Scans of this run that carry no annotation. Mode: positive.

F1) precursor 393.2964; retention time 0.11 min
M/Z,Int. %
149.0235,100
325.1417,23
327.1619,21
309.1553,19
165.0321,17
393.2963,15
329.1759,14
311.1706,12
191.8802,10
118.9613,10
347.8400,10
145.0614,10
183.1775,10
220.9575,10

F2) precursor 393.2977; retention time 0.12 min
M/Z,Int. %
149.0228,100
329.1731,17
393.2986,16
325.1447,11
199.1460,10
151.0248,10
152.9597,8
311.1654,7
167.0385,7
98.9518,7
137.0094,7
150.9429,7
353.3826,7
365.1979,7

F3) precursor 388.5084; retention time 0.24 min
M/Z,Int. %
149.0217,100
129.0529,37
101.0579,25
112.0471,15
96.9587,15
113.0543,13
201.9810,13
189.9657,12
200.9960,11
109.1029,11
161.1302,10
167.0332,10
287.1034,10
133.9666,9

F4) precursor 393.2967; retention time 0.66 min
M/Z,Int. %
149.0224,100
327.1630,24
329.1717,19
286.9385,19
347.1872,18
393.2969,17
151.0284,16
193.0481,16
311.1653,16
150.0264,15
297.1160,15
50.9360,15
156.9910,14
330.1738,14

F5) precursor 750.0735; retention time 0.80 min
M/Z,Int. %
129.0528,100
90.9778,14
494.7716,13
414.8694,13
339.8667,11
134.9994,11
467.8563,11
130.1568,10
529.0581,10
164.9249,10
378.9186,10
463.1298,10
136.0037,10
582.0193,10

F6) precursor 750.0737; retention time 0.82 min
M/Z,Int. %
129.0513,100
130.1583,13
426.8385,11
574.0073,11
309.8665,11
130.0545,10
691.9220,10
167.0557,10
531.8004,10
701.9577,10
162.1032,9
232.8416,9
310.8681,9
706.6411,9

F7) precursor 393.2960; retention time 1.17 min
M/Z,Int. %
149.0237,100
347.1874,30
393.2945,24
155.0888,16
169.0001,15
329.1750,15
121.0322,14
297.1125,13
150.0299,12
327.1613,12
229.9719,12
258.2044,11
122.0338,10
309.1495,10

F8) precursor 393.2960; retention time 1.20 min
M/Z,Int. %
149.0233,100
121.0304,11
329.1795,11
347.1897,10
97.1055,9
327.1620,9
152.9694,8
80.9460,8
311.1667,8
107.9700,8
296.8142,8
393.2978,8
150.0307,8
101.0570,7

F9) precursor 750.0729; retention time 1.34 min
M/Z,Int. %
129.0520,100
189.0518,25
489.1722,12
619.8490,11
398.8831,11
641.8626,10
537.4501,9
189.0135,9
639.9904,9
701.9517,9
568.9136,9
583.6786,9
130.1586,8
563.4644,8

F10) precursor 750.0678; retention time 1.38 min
M/Z,Int. %
129.0529,100
644.0155,25
139.0390,20
130.0561,14
249.1901,13
339.3027,13
135.0040,12
519.1145,12
557.0460,12
326.0077,12
556.8348,11
366.9144,11
130.1594,11
526.6512,11

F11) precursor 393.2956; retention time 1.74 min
M/Z,Int. %
149.0236,100
311.1709,30
121.0263,20
369.2419,10
162.9777,10
80.9479,9
137.0141,9
249.0991,8
90.9475,7
156.1403,7
325.1826,7
191.0578,7
239.1817,7
350.8535,7

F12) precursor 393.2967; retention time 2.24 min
M/Z,Int. %
149.0228,100
145.0158,21
393.2915,20
347.1873,20
150.0249,18
146.9711,16
311.1682,15
331.2218,14
309.1495,11
110.9357,11
165.0320,11
306.0742,11
329.1739,11
109.1108,10

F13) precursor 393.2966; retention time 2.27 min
M/Z,Int. %
149.0226,100
393.3017,21
329.1767,19
311.1688,15
347.1848,15
325.1465,15
150.0246,15
311.2467,12
302.1707,11
160.0142,11
177.0627,10
109.1049,10
183.1210,10
147.0000,10

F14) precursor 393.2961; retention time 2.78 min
M/Z,Int. %
149.0227,100
393.2978,27
329.1795,24
327.1633,20
347.1857,17
160.9890,10
76.9368,10
150.0307,10
247.1546,10
133.0914,9
335.2249,9
145.9680,9
118.9462,9
259.1765,9

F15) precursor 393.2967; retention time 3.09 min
M/Z,Int. %
149.0234,100
327.1653,17
393.2978,16
189.0464,11
159.0101,10
150.0291,10
89.0615,8
348.1890,8
123.0506,8
347.1889,8
257.1037,7
136.9816,7
90.9475,7
257.9267,7

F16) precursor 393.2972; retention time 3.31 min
M/Z,Int. %
149.0229,100
393.2981,19
150.0285,17
347.1835,17
329.1697,15
311.1659,10
261.1356,7
321.8503,7
191.0166,7
285.9224,7
365.1977,7
135.0041,7
312.1665,7
348.1874,7

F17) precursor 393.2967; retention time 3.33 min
M/Z,Int. %
149.0241,100
347.1873,29
327.1647,16
393.2979,16
209.0535,15
150.0241,11
309.1504,9
172.9917,9
311.1652,9
331.1717,9
307.1154,9
121.0279,8
174.8978,7
189.9220,7

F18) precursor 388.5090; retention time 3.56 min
M/Z,Int. %
149.0234,100
111.0431,34
129.0589,30
112.0484,20
167.0354,20
101.0589,16
341.2339,13
83.0505,13
128.0713,11
309.2015,11
314.8770,11
291.1802,11
181.0307,10
102.0749,10

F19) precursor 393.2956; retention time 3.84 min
M/Z,Int. %
149.0227,100
393.2943,16
150.0303,14
327.1852,13
121.0278,11
176.9357,11
203.0502,11
325.1430,11
105.0710,11
135.0063,11
97.1172,10
98.9537,10
211.0651,10
327.1622,10

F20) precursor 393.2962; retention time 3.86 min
M/Z,Int. %
149.0229,100
150.0264,21
327.1634,20
311.1707,19
109.0987,17
393.2949,15
329.1756,13
82.9399,12
347.1898,11
153.0136,10
121.0280,10
215.1773,10
240.1460,10
209.0454,9

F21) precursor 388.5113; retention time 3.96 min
M/Z,Int. %
149.0228,100
111.0438,21
101.0615,12
167.0376,10
146.9904,9
341.3012,8
126.9779,8
199.9350,8
150.0245,8
184.9874,8
129.0547,8
191.0330,8
203.0701,8
228.1155,8

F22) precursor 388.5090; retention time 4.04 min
M/Z,Int. %
149.0240,100
101.0601,25
129.0563,21
111.0431,16
117.9358,12
132.9699,12
316.8448,12
177.9874,12
150.0309,12
310.8648,12
135.0087,12
113.9675,11
115.9623,11
325.1576,11

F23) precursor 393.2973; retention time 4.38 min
M/Z,Int. %
149.0240,100
393.2979,33
347.1903,22
167.0342,16
145.0975,15
329.1755,15
307.1283,14
311.1670,14
150.0266,13
176.9836,11
327.1618,11
349.8565,10
140.0042,10
189.0436,10

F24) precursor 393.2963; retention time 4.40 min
M/Z,Int. %
149.0235,100
393.2979,21
165.0366,10
281.1861,7
105.0731,7
329.1833,7
347.1930,6
150.0250,6
109.1347,6
123.0814,6
361.2325,6
121.0323,5
147.1063,5
158.1039,5

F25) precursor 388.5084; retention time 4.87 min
M/Z,Int. %
149.0248,100
111.0435,24
101.0566,21
309.2023,15
386.1348,15
329.2319,15
96.0877,14
167.1022,14
175.0372,14
107.0879,14
129.0542,14
297.0956,13
215.0523,13
328.8388,13

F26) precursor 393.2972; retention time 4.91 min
M/Z,Int. %
149.0233,100
393.2979,20
150.0268,14
311.1679,12
253.0617,12
347.1838,12
348.1874,12
309.2021,10
97.9714,9
190.9699,9
211.1548,9
325.2113,9
163.9460,9
327.1514,9

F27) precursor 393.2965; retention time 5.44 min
M/Z,Int. %
149.0230,100
393.2919,29
101.0591,17
329.1761,17
150.0276,17
327.1672,15
309.2128,14
151.0291,13
280.6927,12
155.0889,12
223.9167,12
346.1980,12
348.2483,12
188.1536,12

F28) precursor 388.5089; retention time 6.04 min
M/Z,Int. %
149.0233,100
129.0590,29
111.0482,18
133.9690,12
217.9158,11
253.1220,10
121.0309,10
213.0397,10
262.0455,10
175.1476,9
247.1015,9
181.0342,9
150.0212,9
273.1375,9

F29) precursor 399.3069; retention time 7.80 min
M/Z,Int. %
399.3084,100
218.8676,8
115.9588,7
397.3361,7
135.0688,7
95.0847,7
316.9935,7
189.8727,7
182.8872,6
143.9885,6
313.9464,6
271.9305,6
161.9667,6
151.0260,6

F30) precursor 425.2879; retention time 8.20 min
M/Z,Int. %
425.2851,100
148.1256,14
322.7892,14
403.1628,13
116.9858,12
161.0128,12
184.8876,12
357.1750,12
161.1027,12
311.1701,12
149.0489,11
135.1220,11
174.9820,11
199.0901,11

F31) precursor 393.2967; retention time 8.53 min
M/Z,Int. %
347.1872,100
327.1602,90
189.0043,60
325.1460,51
307.1371,50
174.9902,49
149.0226,46
311.1648,44
309.1511,40
329.1787,39
170.9960,30
173.0118,29
142.9992,22
365.1954,22

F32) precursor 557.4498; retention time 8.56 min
M/Z,Int. %
301.2108,100
302.2115,30
102.0628,12
122.0800,12
299.0863,11
289.0066,10
246.9047,10
468.3170,10
228.9753,9
184.8891,9
235.2262,9
190.8492,9
211.0914,9
343.9915,9

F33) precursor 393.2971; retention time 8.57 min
M/Z,Int. %
347.1861,100
327.1589,96
329.1777,75
309.1513,68
149.0264,68
393.2980,59
307.1374,56
325.1430,39
170.9973,39
330.1786,36
174.9884,34
167.0385,34
311.1649,33
173.0091,30

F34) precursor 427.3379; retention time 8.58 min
M/Z,Int. %
427.3391,100
425.3412,8
163.1580,8
185.1362,8
109.1030,8
84.0626,7
385.2289,7
193.0193,7
127.0407,7
217.0978,7
395.3731,7
224.1279,7
185.1173,6
200.0308,6

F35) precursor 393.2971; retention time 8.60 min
M/Z,Int. %
149.0236,100
327.1611,91
329.1769,77
347.1888,64
174.9900,64
311.1711,52
307.1326,47
393.2999,45
309.1502,45
365.1984,42
156.9778,40
158.9991,39
331.1787,30
198.9946,29

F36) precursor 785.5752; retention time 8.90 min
M/Z,Int. %
785.5728,100
769.6702,38
770.6678,25
605.4861,19
120.9908,19
297.1160,18
214.9823,15
249.0239,15
282.1099,14
256.9347,14
284.0867,14
771.6743,13
229.0093,13
213.0338,13

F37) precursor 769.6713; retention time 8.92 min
M/Z,Int. %
769.6737,100
228.9998,63
194.9966,47
197.0109,46
210.9898,33
281.1003,28
178.9982,26
213.0061,26
267.0913,25
211.9933,20
107.9638,18
451.2742,18
523.7217,17
198.0132,16

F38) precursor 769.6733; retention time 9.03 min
M/Z,Int. %
769.6696,100
194.9975,39
228.9990,35
179.0011,29
197.0114,28
180.9778,25
214.9894,21
449.2979,21
213.0042,20
198.9889,19
247.0101,19
251.0610,19
267.0934,18
269.0101,17

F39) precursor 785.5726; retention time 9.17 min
M/Z,Int. %
785.5734,100
769.6791,6
214.9881,5
770.6796,4
179.0036,3
180.9781,3
783.5764,3
782.6289,3
147.1135,3
449.2650,3
719.3653,3
665.5776,3
783.1781,3
369.0463,2

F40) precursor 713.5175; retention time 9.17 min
M/Z,Int. %
713.5143,100
329.2382,15
603.4855,7
383.2894,6
711.6103,5
361.2000,5
711.7026,4
125.0744,4
354.8155,4
248.9489,4
461.3330,4
691.7762,4
427.3155,4
541.5641,4

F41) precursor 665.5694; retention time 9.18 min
M/Z,Int. %
665.5687,100
312.3071,8
375.2192,8
663.4761,7
283.2597,6
394.3087,5
160.9917,4
131.0035,4
395.3177,4
151.0114,4
187.0182,4
311.2883,4
357.2096,4
569.3925,4

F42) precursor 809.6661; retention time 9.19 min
M/Z,Int. %
809.6652,100
770.6719,3
117.0946,3
430.1724,3
771.6592,2
769.6716,2
274.9373,2
119.0850,2
302.9767,2
806.4303,2
149.1313,2
182.9679,2
186.1194,2
569.1932,2

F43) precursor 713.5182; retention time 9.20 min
M/Z,Int. %
713.5172,100
329.2492,11
603.4839,7
602.4777,5
711.4269,5
604.4899,5
623.5020,5
643.4550,5
605.4910,4
311.2926,4
710.9608,4
361.9886,4
179.0311,4
262.8635,4

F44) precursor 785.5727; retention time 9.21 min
M/Z,Int. %
785.5743,100
769.6771,4
213.0101,4
281.1009,4
229.0024,4
783.5532,3
427.1920,3
665.5774,3
292.2055,3
770.6706,3
249.0081,3
148.1231,3
603.4839,3
535.2123,2

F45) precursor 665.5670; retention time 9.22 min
M/Z,Int. %
665.5670,100
340.1968,15
311.2899,14
391.3097,13
646.5901,13
663.4681,13
193.1933,11
363.0482,11
198.9946,10
209.0939,10
393.3123,10
163.9104,10
397.2211,10
215.1749,9

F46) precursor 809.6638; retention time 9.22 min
M/Z,Int. %
809.6637,100
168.0371,11
769.6682,9
307.7008,9
449.3178,7
117.0953,7
156.1776,7
151.1457,7
151.0162,7
353.2892,7
198.0059,6
796.5643,6
806.5735,6
329.2481,6

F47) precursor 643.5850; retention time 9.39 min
M/Z,Int. %
171.0142,100
137.0091,91
153.0018,83
391.3044,63
643.5889,38
121.0139,37
155.0191,33
407.3035,27
392.3064,22
173.0113,18
190.8983,18
139.0272,16
154.0011,15
184.8862,15

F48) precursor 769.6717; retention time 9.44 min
M/Z,Int. %
769.6708,100
229.0015,57
197.0122,35
213.0059,31
194.9992,29
214.9865,26
449.2870,24
435.2810,24
179.0015,22
198.9948,18
196.9707,17
283.0838,17
281.1018,17
214.0065,15

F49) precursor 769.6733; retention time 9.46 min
M/Z,Int. %
769.6752,100
228.9999,45
197.0109,33
213.0085,30
435.2763,26
210.9919,22
194.9993,22
281.1067,21
247.0107,21
180.9783,20
179.0030,19
149.1314,16
199.9915,16
230.0015,16

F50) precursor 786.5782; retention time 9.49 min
M/Z,Int. %
786.5757,100
769.6710,64
179.0018,36
228.9997,36
213.0069,36
214.9848,33
230.0023,29
771.6601,26
184.8876,24
329.2429,23
770.6742,23
284.8649,23
211.0049,21
239.0129,21

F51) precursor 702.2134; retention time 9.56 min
M/Z,Int. %
355.0699,100
299.0605,61
223.0628,51
359.0277,41
371.0997,33
285.0104,31
149.0435,27
356.0724,26
225.0415,26
357.0672,23
429.0909,22
281.0519,21
360.0329,20
341.0157,16

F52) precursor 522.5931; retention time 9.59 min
M/Z,Int. %
522.5939,100
519.4045,13
520.3745,12
101.0671,11
171.0804,10
481.2922,10
482.2874,10
295.1626,10
152.1151,9
164.9173,9
301.2214,9
85.0992,9
146.0497,9
349.1799,9

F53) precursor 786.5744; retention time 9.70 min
M/Z,Int. %
769.6639,100
786.5697,99
210.9901,54
229.0007,45
770.6757,42
194.9958,36
247.0141,34
197.0172,34
281.1068,32
213.0063,26
214.0050,26
214.9857,24
179.0022,21
425.1996,21

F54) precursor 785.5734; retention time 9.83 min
M/Z,Int. %
785.5758,100
769.6736,76
229.0014,55
179.0037,42
213.0053,35
770.6736,34
210.9930,34
194.9948,32
197.0102,26
301.0949,25
215.0005,24
282.1046,23
771.6569,17
145.9944,17

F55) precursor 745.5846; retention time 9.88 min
M/Z,Int. %
325.0758,100
240.9858,75
495.2718,68
409.1698,68
254.9965,59
255.9985,46
341.1064,44
256.9807,42
411.1843,39
339.0930,38
327.0902,33
255.9610,33
425.2044,32
226.9942,31

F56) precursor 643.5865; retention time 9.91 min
M/Z,Int. %
171.0143,100
391.3045,73
643.5816,62
137.0100,46
153.0045,32
121.0145,31
155.0207,27
392.3066,27
154.0019,23
139.0220,15
374.2918,14
407.3008,13
235.0462,12
138.0142,11

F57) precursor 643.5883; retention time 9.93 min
M/Z,Int. %
391.3058,100
171.0144,82
153.0046,70
121.0134,69
137.0078,67
643.5865,34
155.0198,31
392.3048,30
393.3057,27
172.0127,18
407.2982,18
603.4930,16
640.6811,14
126.1459,14

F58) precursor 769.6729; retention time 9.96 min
M/Z,Int. %
769.6708,100
197.0111,43
229.0020,36
210.9895,29
213.0036,29
179.0025,27
194.9996,23
214.9897,22
180.9804,21
247.0141,17
198.9886,17
232.9998,16
281.1045,14
200.9886,13

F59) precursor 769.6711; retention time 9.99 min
M/Z,Int. %
769.6719,100
197.0111,60
178.9998,43
229.0001,36
213.0061,30
214.9887,28
194.9990,26
196.9741,22
210.9897,21
230.0054,21
281.1028,19
215.9869,17
247.0127,17
435.2760,16

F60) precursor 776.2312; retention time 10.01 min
M/Z,Int. %
355.0698,100
359.0282,47
281.0528,47
299.0633,41
223.0632,38
429.0890,35
372.1028,31
224.0656,28
285.0078,23
149.0443,21
225.0421,21
356.0729,18
360.0345,18
430.0833,17

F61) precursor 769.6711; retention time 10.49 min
M/Z,Int. %
769.6710,100
178.9993,62
229.0007,58
194.9948,32
197.0085,30
164.9860,21
213.0053,19
198.9913,18
249.0831,16
281.1036,14
436.2804,14
248.0251,14
435.2751,13
180.9784,13

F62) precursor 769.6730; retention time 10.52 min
M/Z,Int. %
769.6701,100
214.9851,40
179.0010,38
229.0024,36
247.0107,34
196.9747,29
197.0119,26
213.0052,23
518.3954,18
210.9923,18
180.9840,17
233.0007,15
283.0901,15
231.0169,15

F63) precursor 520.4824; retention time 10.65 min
M/Z,Int. %
518.3743,100
520.4821,99
75.0996,86
410.4513,70
349.2167,69
354.1077,69
481.2921,67
261.1481,65
363.1275,64
518.2900,64
166.0654,61
506.4781,61
151.0161,60
500.4386,60

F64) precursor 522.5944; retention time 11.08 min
M/Z,Int. %
522.5969,100
149.1337,13
520.5021,11
485.3198,9
334.2941,8
167.1588,8
283.1730,8
257.2600,8
165.1626,8
270.3160,7
519.3734,7
184.0048,7
280.2634,7
404.2413,7

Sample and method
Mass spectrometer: maXis
Sample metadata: method: maXis, positive mode; run type: blank
Project: 137 Standards maXis No Background Positive
